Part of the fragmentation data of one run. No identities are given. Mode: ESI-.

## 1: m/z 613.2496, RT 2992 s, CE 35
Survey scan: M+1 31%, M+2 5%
# m/e	Intensity [%]
193.126	7
257.212	13
275.245	100
337.199	22
437.297	8
443.275	69
468.370	9
510.390	6
557.242	8
595.529	10

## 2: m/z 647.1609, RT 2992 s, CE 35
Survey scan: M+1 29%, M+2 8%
# m/e	Intensity [%]
269.164	1
471.422	3
563.320	2
585.387	1
587.256	74
605.238	100
629.305	5

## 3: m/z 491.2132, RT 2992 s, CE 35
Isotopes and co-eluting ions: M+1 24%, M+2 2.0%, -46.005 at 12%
# m/e	Intensity [%]
173.056	2
175.094	4
193.204	1
286.130	1
287.161	2
311.370	1
431.416	3
445.274	100
472.723	1
473.400	6

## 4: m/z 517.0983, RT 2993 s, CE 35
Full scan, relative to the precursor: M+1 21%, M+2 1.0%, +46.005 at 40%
# m/e	Intensity [%]
269.108	100
334.252	13
443.484	21
470.975	14
472.111	16
473.243	37
475.347	23
488.897	13
490.576	18
502.480	19

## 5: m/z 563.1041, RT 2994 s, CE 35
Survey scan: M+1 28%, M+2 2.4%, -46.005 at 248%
# m/e	Intensity [%]
269.132	100
311.215	2
413.270	1
431.250	19
443.284	3
503.521	1

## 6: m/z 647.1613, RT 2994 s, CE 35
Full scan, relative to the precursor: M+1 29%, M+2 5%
# m/e	Intensity [%]
269.045	2
471.378	2
522.335	1
563.286	3
587.252	65
605.228	100
629.379	5

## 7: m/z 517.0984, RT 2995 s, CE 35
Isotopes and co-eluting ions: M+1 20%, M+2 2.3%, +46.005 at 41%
# m/e	Intensity [%]
161.210	30
269.227	100
343.216	30
355.249	69
413.382	30
471.470	49
472.439	87
473.187	33
474.459	32
487.453	31

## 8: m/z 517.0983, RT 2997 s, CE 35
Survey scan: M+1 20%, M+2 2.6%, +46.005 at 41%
# m/e	Intensity [%]
268.914	100
279.951	30
311.107	26
337.201	10
429.519	15
431.257	50
473.221	54
475.409	14
487.320	14
499.360	27

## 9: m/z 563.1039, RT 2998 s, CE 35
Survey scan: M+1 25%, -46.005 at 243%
# m/e	Intensity [%]
269.074	100
311.066	3
413.126	1
431.194	20
443.207	4

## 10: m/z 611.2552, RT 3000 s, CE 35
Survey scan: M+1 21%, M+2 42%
# m/e	Intensity [%]
435.326	1
467.370	100
509.288	52
549.374	12

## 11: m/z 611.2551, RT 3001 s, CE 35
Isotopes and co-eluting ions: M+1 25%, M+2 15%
# m/e	Intensity [%]
467.278	100
509.356	61
548.855	2
549.465	11

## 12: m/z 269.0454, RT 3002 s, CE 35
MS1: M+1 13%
# m/e	Intensity [%]
116.877	12
149.018	20
150.998	17
181.060	17
183.072	12
197.123	15
200.939	27
225.083	85
227.011	18
269.049	100

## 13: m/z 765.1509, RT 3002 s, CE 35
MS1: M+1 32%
# m/e	Intensity [%]
617.206	15
635.272	3
677.084	100
720.755	4

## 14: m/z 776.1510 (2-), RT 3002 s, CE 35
# m/e	Intensity [%]
513.345	36
540.593	51
599.782	77
642.140	48
655.111	55
731.526	100
732.365	52
754.391	55
757.607	44
758.412	54

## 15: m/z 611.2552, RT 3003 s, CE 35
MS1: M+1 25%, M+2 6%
# m/e	Intensity [%]
435.379	2
467.326	100
509.296	53
549.411	11
551.218	1

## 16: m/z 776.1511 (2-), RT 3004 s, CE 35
# m/e	Intensity [%]
345.382	36
373.319	49
386.401	48
399.192	51
438.547	49
596.454	36
599.489	100
613.516	38
614.443	96
758.337	58

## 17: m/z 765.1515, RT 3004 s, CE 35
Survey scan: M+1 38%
# m/e	Intensity [%]
617.203	15
635.314	3
677.126	100
720.327	1
720.966	4

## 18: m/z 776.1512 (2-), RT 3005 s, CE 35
# m/e	Intensity [%]
311.123	29
566.193	33
596.376	88
600.129	52
606.349	30
614.308	83
617.448	24
641.992	29
732.368	37
758.627	100

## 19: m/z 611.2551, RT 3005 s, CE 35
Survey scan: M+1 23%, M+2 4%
# m/e	Intensity [%]
435.212	1
467.327	100
468.314	28
509.309	54
510.361	17
549.342	11
550.324	4

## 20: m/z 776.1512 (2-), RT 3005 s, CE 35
# m/e	Intensity [%]
427.325	14
587.304	13
605.325	28
615.353	19
633.350	100
675.359	29
714.868	16
715.518	14
758.189	12
759.187	17

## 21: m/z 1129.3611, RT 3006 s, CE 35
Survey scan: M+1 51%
# m/e	Intensity [%]
481.475	95
921.563	30
953.544	100
1085.523	38
1112.672	31

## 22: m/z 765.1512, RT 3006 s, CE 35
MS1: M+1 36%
# m/e	Intensity [%]
617.202	15
635.275	4
677.122	100
720.989	4

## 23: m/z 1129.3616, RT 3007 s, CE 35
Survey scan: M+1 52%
# m/e	Intensity [%]
785.237	100
1067.781	73
1097.939	92
1111.151	54

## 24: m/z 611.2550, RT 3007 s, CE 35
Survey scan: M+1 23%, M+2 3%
# m/e	Intensity [%]
435.280	2
449.443	1
467.332	100
468.410	27
509.328	54
510.411	14
549.365	10
550.391	4
551.194	1

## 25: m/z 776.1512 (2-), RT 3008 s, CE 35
# m/e	Intensity [%]
307.182	11
427.205	10
507.168	10
587.351	10
600.548	10
605.300	41
633.268	100
675.269	27
758.442	11
759.240	16

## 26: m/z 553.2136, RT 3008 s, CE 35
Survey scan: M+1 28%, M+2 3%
# m/e	Intensity [%]
368.264	19
373.200	10
417.364	15
421.430	11
473.545	17
509.375	100
521.446	32
525.391	26
534.372	12
535.075	36

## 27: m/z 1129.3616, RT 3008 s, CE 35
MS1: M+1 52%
# m/e	Intensity [%]
422.130	100
525.305	40
687.382	49
712.350	51
736.390	41
921.312	32
986.926	21
1111.717	50
1112.423	89

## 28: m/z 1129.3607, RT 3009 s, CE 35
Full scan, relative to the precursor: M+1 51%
# m/e	Intensity [%]
541.410	100
753.535	12
903.473	42
1110.699	28
1111.806	38

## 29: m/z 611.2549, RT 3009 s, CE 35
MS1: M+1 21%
# m/e	Intensity [%]
435.353	1
467.294	100
468.312	27
509.323	50
510.349	15
549.344	12
550.337	4
551.232	1

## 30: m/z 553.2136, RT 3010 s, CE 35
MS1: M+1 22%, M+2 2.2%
# m/e	Intensity [%]
201.058	3
373.202	5
399.173	2
490.468	3
506.888	3
509.307	100
511.434	3
521.384	2
535.415	8
538.229	2

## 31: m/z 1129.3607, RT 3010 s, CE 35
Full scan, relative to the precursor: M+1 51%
# m/e	Intensity [%]
556.243	96
676.117	10
816.339	13
953.779	52
992.588	17
1086.177	100
1111.652	89
1112.724	38

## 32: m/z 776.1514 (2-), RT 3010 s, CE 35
# m/e	Intensity [%]
269.083	9
427.190	13
587.292	14
605.281	39
613.279	9
615.300	10
633.308	100
675.308	20
715.393	12
759.423	9

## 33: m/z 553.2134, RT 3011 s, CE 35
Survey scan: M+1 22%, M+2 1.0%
# m/e	Intensity [%]
201.040	3
343.061	3
384.295	1
399.337	1
465.252	1
509.352	100
535.503	1

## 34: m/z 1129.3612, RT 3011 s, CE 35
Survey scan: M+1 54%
# m/e	Intensity [%]
447.320	60
461.384	23
611.221	79
716.276	76
929.393	100
1000.759	49
1097.038	47
1099.841	43

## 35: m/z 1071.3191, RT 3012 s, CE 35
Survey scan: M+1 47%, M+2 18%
# m/e	Intensity [%]
545.524	28
624.571	15
863.252	44
907.171	13
927.708	41
1027.334	19
1052.606	100
1053.430	15

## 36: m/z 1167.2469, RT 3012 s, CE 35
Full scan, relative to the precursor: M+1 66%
# m/e	Intensity [%]
571.378	37
605.265	100
737.813	36
849.016	45
866.234	47
943.432	61
1031.645	50
1123.360	38
1136.704	42
1148.986	66

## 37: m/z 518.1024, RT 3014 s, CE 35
# m/e	Intensity [%]
270.250	100
299.130	48
315.103	31
329.333	29
353.309	35
454.727	23
473.353	73
474.408	95
499.843	56
503.574	61

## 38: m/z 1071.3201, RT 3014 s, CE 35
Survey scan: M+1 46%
# m/e	Intensity [%]
545.325	91
563.035	21
762.192	46
895.725	88
921.445	42
951.381	100

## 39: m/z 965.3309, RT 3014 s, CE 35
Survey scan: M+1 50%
# m/e	Intensity [%]
269.233	26
455.043	9
473.199	100
474.260	35
632.359	7
876.574	6
920.404	33
921.362	45
946.244	8
947.312	10

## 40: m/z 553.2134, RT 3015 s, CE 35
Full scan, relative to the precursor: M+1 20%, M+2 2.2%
# m/e	Intensity [%]
276.230	17
329.353	57
388.358	35
421.047	24
490.264	23
509.508	52
510.345	100
535.753	52
536.377	17
538.124	24

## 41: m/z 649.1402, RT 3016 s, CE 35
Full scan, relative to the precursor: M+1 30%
# m/e	Intensity [%]
467.453	69
472.346	31
473.539	19
505.360	35
587.678	22
588.498	41
589.303	100
606.426	38
607.423	50
631.416	67

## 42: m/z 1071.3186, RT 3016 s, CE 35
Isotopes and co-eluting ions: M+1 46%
# m/e	Intensity [%]
509.422	70
584.440	43
589.442	74
687.218	33
895.479	25
909.307	51
911.642	47
999.408	23
1028.072	25
1053.406	100

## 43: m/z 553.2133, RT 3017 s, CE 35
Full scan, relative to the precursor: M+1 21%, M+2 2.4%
# m/e	Intensity [%]
283.338	14
337.374	27
362.104	11
389.218	28
399.005	12
493.108	25
509.268	11
510.345	100
520.198	10
526.291	14

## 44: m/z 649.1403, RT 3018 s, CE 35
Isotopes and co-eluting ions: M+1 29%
# m/e	Intensity [%]
467.183	77
472.351	52
473.559	83
505.318	93
587.420	71
588.348	52
603.156	50
605.493	68
607.289	100
631.396	71

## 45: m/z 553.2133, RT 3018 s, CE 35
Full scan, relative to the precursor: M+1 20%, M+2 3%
# m/e	Intensity [%]
324.719	23
399.127	21
400.471	36
415.211	21
421.358	26
443.267	21
474.445	22
493.975	23
510.304	100
536.352	34

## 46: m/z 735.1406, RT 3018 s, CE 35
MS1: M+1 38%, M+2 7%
# m/e	Intensity [%]
469.193	4
559.347	5
590.474	3
615.359	9
647.192	100
673.147	7
690.509	20
691.356	40
704.527	5
717.410	3

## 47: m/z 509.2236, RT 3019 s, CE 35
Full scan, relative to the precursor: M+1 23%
# m/e	Intensity [%]
223.198	19
241.242	23
291.201	33
329.203	65
405.320	91
423.379	19
449.349	100
465.208	28
467.312	90
491.269	35

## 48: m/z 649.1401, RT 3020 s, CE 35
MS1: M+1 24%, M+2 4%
# m/e	Intensity [%]
449.218	29
467.399	90
473.363	100
505.217	90
568.482	29
589.299	39
605.092	38
607.202	69
613.126	32
631.289	69

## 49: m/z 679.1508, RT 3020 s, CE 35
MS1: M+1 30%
# m/e	Intensity [%]
503.362	100
617.222	11
618.231	40
635.198	66
636.405	17
637.173	18
646.385	64
649.528	10
660.267	26
661.411	49

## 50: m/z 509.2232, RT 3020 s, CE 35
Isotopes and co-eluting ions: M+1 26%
# m/e	Intensity [%]
174.947	16
241.194	14
291.111	15
329.220	39
405.290	59
423.198	16
449.312	100
465.296	18
467.365	98
491.315	30

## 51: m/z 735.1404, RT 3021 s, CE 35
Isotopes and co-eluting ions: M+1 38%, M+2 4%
# m/e	Intensity [%]
559.422	4
589.549	3
590.436	3
615.293	10
647.184	100
673.248	7
690.533	12
691.194	50
716.299	4
717.329	6

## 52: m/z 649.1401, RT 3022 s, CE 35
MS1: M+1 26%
# m/e	Intensity [%]
467.427	30
473.300	58
474.386	44
506.247	23
587.370	31
589.390	21
613.323	20
614.558	31
631.352	100
632.455	63

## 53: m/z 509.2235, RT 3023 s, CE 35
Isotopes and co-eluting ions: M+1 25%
# m/e	Intensity [%]
223.268	10
241.145	15
291.140	23
329.151	63
347.264	9
405.295	66
449.383	88
465.405	29
467.382	100
491.270	30

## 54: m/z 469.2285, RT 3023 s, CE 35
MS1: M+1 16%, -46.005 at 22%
# m/e	Intensity [%]
325.132	4
423.368	100
450.165	2
451.203	2

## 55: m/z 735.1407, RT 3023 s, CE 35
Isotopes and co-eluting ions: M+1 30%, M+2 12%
# m/e	Intensity [%]
559.414	7
590.458	4
615.427	4
647.292	100
673.340	11
688.827	4
690.523	21
691.314	61
716.320	9
717.245	9

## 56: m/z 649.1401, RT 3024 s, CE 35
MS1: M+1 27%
# m/e	Intensity [%]
472.401	28
473.536	74
506.065	45
588.336	33
589.717	30
605.314	20
613.437	49
614.391	21
631.332	100
632.330	85

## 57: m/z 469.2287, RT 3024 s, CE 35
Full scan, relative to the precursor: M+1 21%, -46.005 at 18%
# m/e	Intensity [%]
325.146	2
423.254	100
450.311	1
451.326	2

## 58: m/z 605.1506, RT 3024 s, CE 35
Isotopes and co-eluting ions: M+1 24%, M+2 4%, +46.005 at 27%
# m/e	Intensity [%]
269.078	100
311.198	3
443.261	6
455.253	3
473.264	35
545.273	34
563.234	57

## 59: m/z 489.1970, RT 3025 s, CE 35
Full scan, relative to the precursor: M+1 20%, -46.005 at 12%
# m/e	Intensity [%]
255.277	8
284.186	8
285.080	91
327.344	23
367.280	17
429.383	12
443.157	100
445.192	8
459.115	7
471.427	18

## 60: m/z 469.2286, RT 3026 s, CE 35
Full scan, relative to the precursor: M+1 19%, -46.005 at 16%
# m/e	Intensity [%]
325.171	2
423.326	100
451.401	1

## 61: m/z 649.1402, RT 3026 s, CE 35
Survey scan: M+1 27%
# m/e	Intensity [%]
317.281	10
473.471	100
474.447	13
526.534	10
589.280	9
590.256	12
613.618	12
617.486	10
631.326	90
632.318	35

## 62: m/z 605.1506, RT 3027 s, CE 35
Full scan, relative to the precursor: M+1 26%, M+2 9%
# m/e	Intensity [%]
269.057	100
311.124	4
443.217	6
455.235	2
473.205	33
545.238	30
563.214	57

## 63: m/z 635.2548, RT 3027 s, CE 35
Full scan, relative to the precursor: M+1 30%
# m/e	Intensity [%]
284.146	5
299.177	19
306.190	2
491.336	100
533.398	51
573.340	11
575.344	7
593.295	6
616.326	2
617.405	4

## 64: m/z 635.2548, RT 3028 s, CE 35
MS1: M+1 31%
# m/e	Intensity [%]
284.144	3
299.168	17
459.269	2
491.274	100
533.367	57
573.343	11
575.227	7
593.224	5
599.421	1
617.371	3

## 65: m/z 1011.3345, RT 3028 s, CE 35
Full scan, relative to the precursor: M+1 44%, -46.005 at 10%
# m/e	Intensity [%]
473.452	5
493.353	100
494.380	7
577.449	7
623.451	7
693.294	11
835.531	14
966.397	34
967.544	6
993.465	8

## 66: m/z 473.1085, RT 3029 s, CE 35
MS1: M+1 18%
# m/e	Intensity [%]
268.076	39
269.102	100
270.185	5
283.221	2
311.198	6
323.197	1
335.157	1
413.177	40
414.294	2

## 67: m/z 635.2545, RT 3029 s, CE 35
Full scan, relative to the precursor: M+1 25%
# m/e	Intensity [%]
284.187	2
299.213	9
459.330	1
491.296	100
533.295	50
573.315	10
575.278	4
593.288	3
616.363	2
617.377	3

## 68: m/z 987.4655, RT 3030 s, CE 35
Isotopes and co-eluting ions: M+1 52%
# m/e	Intensity [%]
475.535	3
493.279	100
716.137	4
810.917	3
838.182	3
838.874	4
901.596	3
926.496	4
942.849	23
943.540	24

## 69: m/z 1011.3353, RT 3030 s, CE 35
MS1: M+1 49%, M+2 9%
# m/e	Intensity [%]
493.211	100
494.301	14
623.203	10
693.344	25
835.587	15
923.420	5
924.899	8
966.306	38
967.291	5
992.608	7

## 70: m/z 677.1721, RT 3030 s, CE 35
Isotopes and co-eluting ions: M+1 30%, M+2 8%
# m/e	Intensity [%]
299.245	2
575.223	3
600.417	8
601.479	2
617.296	13
633.252	100
635.274	8
644.223	18
645.340	9
659.421	2

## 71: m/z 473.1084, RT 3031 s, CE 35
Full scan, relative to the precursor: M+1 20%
# m/e	Intensity [%]
268.092	41
269.079	100
270.082	5
311.207	6
413.186	37
414.207	3

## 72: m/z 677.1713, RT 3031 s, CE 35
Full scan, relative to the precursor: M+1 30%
# m/e	Intensity [%]
299.241	3
575.331	3
591.321	1
600.457	4
601.484	1
617.286	11
633.261	100
635.288	8
644.237	13
645.389	5

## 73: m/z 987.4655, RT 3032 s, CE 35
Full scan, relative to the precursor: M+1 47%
# m/e	Intensity [%]
492.759	8
493.379	100
537.602	4
788.250	4
882.232	4
900.369	9
901.442	7
943.350	17
968.315	11
969.591	7

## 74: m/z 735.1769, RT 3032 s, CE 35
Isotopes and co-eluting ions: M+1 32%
# m/e	Intensity [%]
547.291	2
559.358	1
615.190	1
647.209	11
673.145	21
691.135	100
717.122	2

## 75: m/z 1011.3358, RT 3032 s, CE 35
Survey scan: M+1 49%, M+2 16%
# m/e	Intensity [%]
429.333	4
493.323	100
494.174	14
577.313	10
693.376	27
835.613	17
966.409	49
967.561	8
992.494	6
993.323	5

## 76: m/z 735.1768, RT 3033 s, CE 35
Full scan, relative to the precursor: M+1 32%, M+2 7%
# m/e	Intensity [%]
547.118	2
587.285	2
615.164	2
647.298	7
673.205	21
691.155	100
717.499	1

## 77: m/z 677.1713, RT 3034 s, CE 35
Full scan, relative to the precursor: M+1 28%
# m/e	Intensity [%]
299.207	1
575.386	1
600.415	4
601.414	1
617.299	8
633.247	100
635.321	5
644.307	8
645.368	4
659.088	1

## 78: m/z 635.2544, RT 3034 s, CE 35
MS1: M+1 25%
# m/e	Intensity [%]
300.234	3
491.301	100
492.386	73
533.300	51
534.293	45
573.299	7
574.357	10
576.307	2
617.367	2
618.390	2

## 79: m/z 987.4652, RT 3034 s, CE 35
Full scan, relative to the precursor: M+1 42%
# m/e	Intensity [%]
475.541	5
493.373	100
899.492	5
901.555	9
923.030	9
940.168	5
942.422	7
943.336	53
955.438	10
968.949	5

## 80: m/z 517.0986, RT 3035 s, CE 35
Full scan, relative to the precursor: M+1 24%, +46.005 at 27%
# m/e	Intensity [%]
269.161	15
355.349	36
368.264	20
383.328	39
414.964	30
434.283	21
489.360	25
498.383	20
499.339	27
502.342	100

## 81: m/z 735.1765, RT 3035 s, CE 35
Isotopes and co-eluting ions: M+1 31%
# m/e	Intensity [%]
587.279	1
647.253	6
661.211	1
673.220	25
690.005	1
691.180	100
717.268	1

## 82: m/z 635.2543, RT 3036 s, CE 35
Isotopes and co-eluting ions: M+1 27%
# m/e	Intensity [%]
299.162	3
300.125	3
459.110	2
491.301	100
492.322	78
533.328	54
534.319	46
573.340	9
574.385	9
576.408	2

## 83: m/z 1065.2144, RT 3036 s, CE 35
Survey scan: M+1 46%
# m/e	Intensity [%]
431.047	22
632.579	23
695.605	37
753.455	42
771.677	66
889.583	100
979.422	76
1003.576	23
1046.480	48
1047.413	56

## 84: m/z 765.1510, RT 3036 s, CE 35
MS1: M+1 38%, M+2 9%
# m/e	Intensity [%]
575.258	2
617.192	8
635.198	2
677.124	100
677.769	1
679.057	2
719.606	2
720.810	18

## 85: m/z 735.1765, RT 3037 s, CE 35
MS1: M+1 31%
# m/e	Intensity [%]
559.537	3
588.251	3
616.258	5
648.277	9
662.251	3
674.218	20
691.651	12
692.306	100
711.603	3
718.408	7

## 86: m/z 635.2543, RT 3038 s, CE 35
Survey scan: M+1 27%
# m/e	Intensity [%]
299.099	2
300.131	2
491.331	100
492.364	88
533.345	54
534.407	45
573.245	9
574.358	11
575.353	2
576.343	2

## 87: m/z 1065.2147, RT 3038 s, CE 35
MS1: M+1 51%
# m/e	Intensity [%]
771.391	33
840.198	19
887.598	21
889.470	100
921.426	14
979.492	30
1003.330	14
1033.504	37
1046.019	23
1047.268	15

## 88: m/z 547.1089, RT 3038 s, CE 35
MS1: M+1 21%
# m/e	Intensity [%]
268.968	100
270.042	77
271.052	30
301.326	50
413.351	74
414.433	57
415.263	89
443.362	39
456.390	51
529.618	45

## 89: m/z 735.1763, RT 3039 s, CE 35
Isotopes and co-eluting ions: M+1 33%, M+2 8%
# m/e	Intensity [%]
559.512	10
560.561	5
615.631	5
648.294	5
674.315	24
691.486	19
692.272	100
714.103	3
717.450	8
718.282	7

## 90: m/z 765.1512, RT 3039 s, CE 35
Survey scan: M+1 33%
# m/e	Intensity [%]
617.236	9
635.113	4
677.119	100
678.848	2
718.110	1
719.255	2
720.351	12
721.023	12
746.370	1
747.491	1

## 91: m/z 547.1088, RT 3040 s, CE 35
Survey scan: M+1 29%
# m/e	Intensity [%]
270.170	20
271.305	28
317.089	15
371.243	14
414.394	100
415.306	30
457.399	58
471.292	21
501.463	39
516.426	22

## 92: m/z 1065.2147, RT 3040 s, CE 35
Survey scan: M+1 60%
# m/e	Intensity [%]
563.155	63
632.280	29
670.667	22
739.369	21
753.224	27
889.303	27
903.738	26
1037.546	25
1047.404	100
1048.455	23

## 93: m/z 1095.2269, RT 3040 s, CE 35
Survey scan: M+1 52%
# m/e	Intensity [%]
417.387	13
476.384	12
689.363	14
919.566	100
1009.494	17
1030.291	52
1051.651	60
1063.265	9
1076.331	35
1077.055	22

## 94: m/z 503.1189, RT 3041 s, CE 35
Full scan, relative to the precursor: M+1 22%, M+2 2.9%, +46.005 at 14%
# m/e	Intensity [%]
283.090	2
284.096	5
297.162	1
298.097	8
299.147	20
341.116	2
457.173	1
488.197	100
489.198	8

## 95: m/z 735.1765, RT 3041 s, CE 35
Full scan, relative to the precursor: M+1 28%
# m/e	Intensity [%]
560.511	6
606.276	10
648.379	12
674.006	24
676.096	4
692.223	100
693.506	6
704.407	5
717.565	5
718.279	8

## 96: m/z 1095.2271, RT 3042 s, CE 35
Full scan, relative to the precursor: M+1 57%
# m/e	Intensity [%]
505.133	7
513.771	8
593.611	7
743.662	8
917.646	19
918.598	9
919.491	100
1009.274	16
1059.344	7
1077.208	72

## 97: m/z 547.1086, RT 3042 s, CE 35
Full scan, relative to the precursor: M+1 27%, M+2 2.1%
# m/e	Intensity [%]
169.149	51
199.134	43
269.020	45
270.180	77
325.132	37
413.506	92
415.505	67
426.927	39
459.276	47
487.459	100

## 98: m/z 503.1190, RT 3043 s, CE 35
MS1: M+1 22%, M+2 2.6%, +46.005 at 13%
# m/e	Intensity [%]
283.099	3
284.024	5
298.106	9
299.143	22
313.102	2
341.180	2
443.256	2
457.374	2
488.204	100
489.307	9

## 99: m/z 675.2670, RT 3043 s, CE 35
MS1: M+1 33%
# m/e	Intensity [%]
557.352	1
599.339	52
631.203	3
643.254	100

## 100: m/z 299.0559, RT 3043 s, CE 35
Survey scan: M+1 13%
# m/e	Intensity [%]
284.058	100

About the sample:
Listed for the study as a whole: Petroselinum crispum, blank sample
Acquired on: LTQ-FT (Thermo Fisher Scientific)
Sample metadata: cultivar: Paramount; tissue: shoot; organism: Petroselinum crispum
Dataset: LC-MS analysis of parsley
Repository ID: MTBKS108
